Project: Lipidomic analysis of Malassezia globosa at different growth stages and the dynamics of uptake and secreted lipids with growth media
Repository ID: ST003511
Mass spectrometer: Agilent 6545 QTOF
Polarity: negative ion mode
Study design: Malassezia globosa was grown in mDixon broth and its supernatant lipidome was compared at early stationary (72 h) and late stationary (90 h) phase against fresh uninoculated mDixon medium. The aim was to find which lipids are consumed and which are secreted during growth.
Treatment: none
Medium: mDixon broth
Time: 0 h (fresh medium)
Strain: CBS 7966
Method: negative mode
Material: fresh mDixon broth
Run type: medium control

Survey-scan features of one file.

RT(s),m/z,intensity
464,396.350,3.7e3
466,269.249,9.9e3
466,745.612,7.4e3
467,134.865,3.4e3
468,307.265,5.8e3
473,203.016,4.6e3
479,269.250,8.4e3
482,765.570,8.7e3
482,158.012,9.7e3
483,130.017,5.4e3
483,131.014,6.9e3
484,204.018,5.1e3
487,709.152,3.6e3
496,159.009,1.2e4
497,130.996,5.8e3
497,702.533,1.5e4
503,205.014,5.9e3
504,202.019,4.5e3
507,728.549,1.2e4
512,175.003,3.5e3
516,487.310,6.4e3
516,486.313,3.6e3
519,313.079,4.2e3
519,165.041,1.2e4
520,239.060,3.5e3
520,283.266,2.4e5
520,339.201,1.2e4
520,311.170,1.2e4
520,442.285,6.3e3
521,325.185,1.5e4
521,745.612,8.7e3
521,293.179,6.2e3
521,567.538,5.5e3
521,415.270,4.9e3
521,479.358,1.2e4
521,443.282,9.3e3
521,465.343,7.3e3
521,459.328,4.6e3
523,417.323,3.5e3
525,203.016,4.5e3
530,309.281,1.8e4
532,479.358,3.9e3
544,204.018,5.7e3
546,311.297,3.7e3
546,593.481,3.7e3
547,710.539,5.5e3
557,783.171,4.1e3
568,730.565,5.6e3
571,157.015,3.5e3
583,593.481,3.4e3
585,203.016,4.9e3
595,686.538,1.2e4
604,712.554,1.2e4
608,645.512,6.5e3
621,671.528,4.9e3
633,857.191,5.6e3
671,202.019,4.8e3
677,593.124,3.5e3
680,714.570,3.9e3
711,729.618,8.9e3
714,931.209,5.5e3
721,579.502,1.2e4
740,579.502,1.6e4
765,629.517,6.4e3
775,655.533,5.9e3
784,1175.779,9.7e3
791,804.107,3.8e3
792,803.107,3.8e3
795,1005.229,5.8e3
803,805.106,5.1e3
803,804.108,5.5e3
803,803.107,6.6e3
824,743.140,8.8e3
832,1027.869,7.9e3
848,743.141,5.0e3
848,744.142,3.9e3
849,559.475,8.2e3
854,1025.163,3.5e3
867,559.475,3.7e3
872,1079.248,5.1e3
907,175.003,4.5e3
908,159.009,1.4e4
908,158.012,1.2e4
908,205.014,6.8e3
910,131.014,8.7e3
910,561.491,5.3e3
910,130.017,6.3e3
913,130.000,5.4e3
913,130.996,1.0e4
914,1026.164,4.4e3
914,1025.163,4.2e3
937,875.147,7.0e3
945,1153.266,4.4e3
990,529.465,5.7e3
991,515.323,8.0e3
992,1055.047,6.1e3
992,1217.136,1.1e4
1011,1227.284,4.2e3
1013,1229.284,4.1e3
1024,1085.130,9.7e3
1025,1157.169,5.5e3
1025,995.080,5.3e3
1029,1218.137,3.6e3
1034,514.326,5.5e3
1037,1025.163,4.5e3
1037,1027.162,5.2e3
1043,1219.136,4.5e3
1047,1026.164,4.8e3
1050,995.080,6.0e3
1050,998.080,3.7e3
1050,1085.130,1.2e4
1051,1157.169,5.9e3
1051,997.079,6.5e3
1051,1158.170,7.1e3
1059,516.325,3.5e3
1072,1026.164,5.0e3
1072,1301.303,3.7e3
1073,1027.163,5.0e3
1073,1025.163,4.2e3
1073,1302.304,4.7e3
1087,685.546,4.8e3
1087,755.534,5.1e3
1105,489.315,4.3e3
1107,239.060,3.4e3
1108,1217.136,6.3e3
1109,1219.136,7.8e3
1109,1221.133,3.6e3
1113,1160.168,4.7e3
1114,1157.169,5.8e3
1114,461.311,4.5e3
1121,1159.169,6.4e3
1122,1158.170,7.7e3
1125,857.726,3.8e3
1128,1375.323,5.5e3
1134,1011.874,3.5e3
1143,1217.136,1.5e4
1154,239.060,3.5e3
1158,1099.202,4.1e3
1158,1098.203,3.4e3
1161,1501.158,4.3e3
1162,1502.158,3.6e3
1164,1162.166,6.2e3
1164,1157.169,2.2e4
1169,783.565,3.8e3
1170,713.578,3.5e3
1195,239.060,4.2e3
1201,325.185,4.7e3
1217,1441.191,4.0e3
1230,461.311,4.0e3
1234,239.060,3.4e3
1235,473.313,3.8e3
1257,130.017,3.4e3
1270,223.029,3.7e3
1270,1455.337,3.6e3
1272,515.323,4.3e3
1273,461.311,3.7e3
1276,488.313,1.3e4
1278,311.170,3.9e3
1281,445.318,3.9e3
1281,1439.191,3.7e3
1281,473.313,5.0e3
1281,459.314,4.5e3
1281,417.323,4.5e3
1281,657.394,6.6e3
1281,1500.159,5.4e3
1281,204.997,4.4e3
1281,219.049,4.1e3
1281,761.600,3.6e3
1282,457.300,7.0e3
1282,429.269,4.1e3
1282,565.380,3.4e3
1283,1499.158,4.1e3
1313,843.747,4.0e3
1314,461.311,3.9e3
1315,515.323,4.5e3
1315,339.201,4.3e3
1322,417.323,5.3e3
1323,204.997,5.1e3
1323,761.600,5.5e3
1323,219.049,5.0e3
1323,1784.180,4.8e3
1323,204.000,3.7e3
1323,223.029,3.6e3
1323,657.395,1.9e4
1323,429.268,9.6e3
1323,459.315,5.8e3
1323,239.060,3.9e3
1324,565.380,4.5e3
1324,1500.159,3.5e3
1324,457.300,1.6e4
1324,762.602,4.4e3
1324,1782.181,3.8e3
1325,445.318,4.5e3
1325,456.303,3.9e3
1325,1724.212,3.8e3
1344,1602.375,3.8e3
1354,515.323,4.2e3
1360,239.060,5.5e3
1361,565.381,5.3e3
1361,1784.180,4.3e3
1361,657.395,1.9e4
1361,291.051,5.2e3
1361,456.304,4.7e3
1361,313.079,3.9e3
1362,457.300,1.7e4
1362,219.049,7.2e3
1362,223.029,5.4e3
1362,761.600,8.8e3
1362,417.323,5.7e3
1362,1785.180,3.6e3
1362,165.041,5.9e3
1363,429.268,1.1e4
1363,658.398,8.5e3
1363,458.305,4.5e3
1363,290.055,3.7e3
1363,762.603,5.3e3
1363,218.053,3.5e3
1363,204.997,6.5e3
1364,459.315,6.7e3
1364,501.363,3.9e3
1364,204.000,3.5e3
1364,445.318,4.1e3
1365,458.318,3.5e3
1386,489.314,4.4e3
1388,486.313,2.2e4
1389,487.310,4.7e4
1390,515.323,4.0e3
1394,458.317,4.1e3
1395,130.000,4.8e3
1396,219.049,8.5e3
1396,239.060,4.1e3
1396,657.395,1.7e4
1396,204.997,7.6e3
1396,565.381,5.5e3
1396,456.303,4.4e3
1397,429.269,1.1e4
1397,761.600,1.0e4
1397,291.052,6.6e3
1397,191.000,3.6e3
1397,457.300,1.6e4
1397,223.029,4.9e3
1398,204.000,5.1e3
1398,290.055,4.8e3
1398,658.398,8.7e3
1398,417.323,6.8e3
1398,218.053,4.3e3
1398,501.362,4.2e3
1399,459.315,6.5e3
1400,445.318,5.1e3
1401,458.316,3.6e3
1413,115.921,4.3e3
1419,515.323,3.6e3
1426,445.318,5.0e3
1427,204.000,4.4e3
1428,145.049,3.6e3
1428,291.051,8.5e3
1428,429.268,8.3e3
1428,218.053,6.1e3
1428,565.380,5.8e3
1428,219.049,1.1e4
1428,165.041,6.5e3
1428,313.079,5.3e3
1428,191.000,4.4e3
1429,457.300,1.3e4
1429,239.060,9.1e3
1429,204.997,8.8e3
1429,290.055,5.6e3
1429,761.600,1.2e4
1431,657.395,1.7e4
1431,223.029,6.4e3
1432,371.066,3.4e3
1432,1824.433,1.4e4
1432,1823.432,7.5e3
1432,297.048,4.6e3
1433,1938.426,3.4e3
1448,460.316,3.8e3
1450,1898.451,2.9e4
1450,1897.450,1.4e4
1450,297.048,9.8e3
1450,145.049,4.7e3
1451,291.051,1.1e4
1451,457.300,9.9e3
1451,290.055,9.1e3
1451,218.053,8.1e3
1451,429.268,6.7e3
1451,191.000,4.8e3
1451,371.067,4.5e3
1452,762.603,7.5e3
1452,219.049,1.4e4
1454,417.323,5.8e3
1455,657.395,1.7e4
1456,501.362,3.5e3
1456,458.316,4.2e3
1458,658.398,8.8e3
1458,473.313,7.3e3
1459,459.315,7.7e3
1460,1034.046,6.1e3
1461,132.923,3.5e3
1462,1972.470,1.7e4
1463,1971.469,8.2e3
1464,305.048,4.1e3
1465,219.049,1.6e4
1465,319.100,3.5e3
1465,291.052,1.3e4
1465,204.997,9.0e3
1465,304.051,4.4e3
1465,105.017,3.8e3
1465,290.055,9.9e3
1465,318.104,3.6e3
1466,761.600,1.0e4
1467,763.601,3.8e3
1468,313.079,7.9e3
1470,486.313,1.1e4
1471,488.313,6.5e3
1472,458.316,3.8e3
1472,461.311,3.4e3
1473,239.060,1.2e4
1473,204.000,5.2e3
1474,290.055,1.1e4
1474,145.049,6.0e3
1474,104.997,3.4e3
1474,289.058,3.8e3
1475,451.294,1.0e4
1475,218.053,9.3e3
1476,371.067,6.3e3
1476,297.048,8.9e3
1477,223.029,1.4e4
1477,165.041,9.8e3
1477,565.380,6.5e3
1478,293.178,4.7e3
1478,729.618,4.2e3
1479,487.310,1.5e4
1479,486.313,8.1e3
1479,459.315,5.1e3
1479,458.316,3.5e3
1481,145.049,5.7e3
1481,291.051,1.4e4
1481,191.000,5.5e3
1481,304.051,3.8e3
1482,130.017,3.9e3
1483,745.612,6.4e3
1483,453.290,4.9e3
1484,459.315,3.9e3
1484,486.313,5.1e3
1485,487.310,9.9e3
1487,105.017,5.4e3
1489,452.296,3.9e3
1489,486.313,3.5e3
1489,487.311,7.0e3
1491,131.013,6.1e3
1494,487.311,4.2e3
1495,277.055,4.3e3
1502,130.000,7.7e3
1503,130.996,1.4e4
1505,1034.046,7.7e3
1506,204.056,3.9e3
1518,205.053,1.2e4
1590,112.986,1.4e4
1609,459.315,4.6e3
1613,473.313,4.4e3
1614,115.921,6.3e3
1616,325.185,3.8e3
1618,487.311,7.8e4
1618,486.313,3.6e4
1619,488.313,2.4e4
1622,485.317,5.0e3
1622,417.323,4.0e3
1622,132.923,5.4e3
1627,515.323,7.7e3
1627,103.002,3.5e3
1628,460.314,7.5e3
1628,514.326,5.5e3
1629,461.311,1.4e4
1630,104.997,7.6e3
1633,130.017,4.3e3
1634,131.014,5.7e3
1637,204.017,3.9e3
1637,149.004,3.5e3
1639,132.013,5.0e3
1642,203.017,3.5e3
1643,159.009,8.9e3
1643,205.014,4.3e3
1644,158.012,7.0e3
1647,133.009,6.6e3
1669,123.902,6.8e3
1675,125.900,4.5e3
1697,134.009,3.6e3
1702,135.005,3.9e3
